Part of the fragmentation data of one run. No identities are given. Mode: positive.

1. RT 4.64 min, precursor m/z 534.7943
strong (>30%): 120.079 129.101 157.133 110.071 292.138 215.138 261.153 201.123 155.081 187.142 243.108 159.089 136.075 147.112 130.082 377.228 185.129 503.261

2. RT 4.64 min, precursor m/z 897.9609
strong (>30%): 292.126 229.154 136.076 522.273 895.416 181.096 345.211 242.113 405.213
medium (5-30%): 201.122 260.126 120.079 373.209 275.103 894.916 895.910 523.276 897.963

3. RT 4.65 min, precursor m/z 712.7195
strong (>30%): 136.076 157.133 215.136 405.219 110.071 371.191 292.142 187.109 250.160 129.100 207.108 147.115 185.129 216.098 120.080 213.159 226.114 389.218

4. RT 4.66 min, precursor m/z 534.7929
strong (>30%): 129.102 110.071 292.141 217.133 136.075 157.134 155.079 120.081 183.112 216.099 185.127 261.152 251.152 215.137 229.156 187.146 243.108 147.112

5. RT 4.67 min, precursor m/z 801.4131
strong (>30%): 284.196 171.114 328.187 213.157 801.410 143.119 314.165 201.125 361.221 120.082 235.105
medium (5-30%): 765.354 502.199 528.267 383.263 799.359 254.153 215.138

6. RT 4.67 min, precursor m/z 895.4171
strong (>30%): 292.128 181.096 522.270 136.075 229.154 373.201 275.104 895.420
medium (5-30%): 523.268 226.123 175.108 405.211 893.502 293.131 185.092 129.102 260.126 261.126

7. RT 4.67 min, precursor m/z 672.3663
strong (>30%): 173.127 201.122 120.080 129.103 258.146 230.114 136.074 110.071 272.173 197.127 226.118 672.374 327.169 183.147 215.136 212.101 326.169
medium (5-30%): 211.143

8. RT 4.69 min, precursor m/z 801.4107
strong (>30%): 284.198 171.113 361.218 143.117 328.186 498.287 801.413 185.166
medium (5-30%): 239.178 213.160 285.201 175.120 512.308 740.409 110.072 270.112 383.264 129.101

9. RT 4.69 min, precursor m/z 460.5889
strong (>30%): 207.111 120.081 129.102
medium (5-30%): 235.107 244.131 110.071 175.119 215.137 249.125 226.120 244.164 277.120 364.144 233.161 208.115 129.064 121.084 141.102

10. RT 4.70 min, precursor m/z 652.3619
strong (>30%): 213.159 185.164 110.072 227.102 136.076 495.765 171.115 199.108 288.204 215.139 496.273 129.101 175.119
medium (5-30%): 120.081 546.287 214.161 229.118 314.210

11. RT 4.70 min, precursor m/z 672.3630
strong (>30%): 173.128 129.102 110.071 201.123 211.142 159.089 183.148 185.087 136.074 120.080 171.113 258.146 215.131 228.130 399.220 147.109 143.116 500.279

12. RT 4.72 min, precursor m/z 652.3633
strong (>30%): 185.164 213.158 495.765 227.102 175.117 215.140 288.201 199.108
medium (5-30%): 496.268 201.122 546.289 314.205 546.794 340.186 650.344 110.071 229.152 136.075

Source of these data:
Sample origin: Mus musculus
Mass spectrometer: maXis
Preparation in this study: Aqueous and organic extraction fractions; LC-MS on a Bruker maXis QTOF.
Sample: extract: aqueous
Study: Mouse dataset
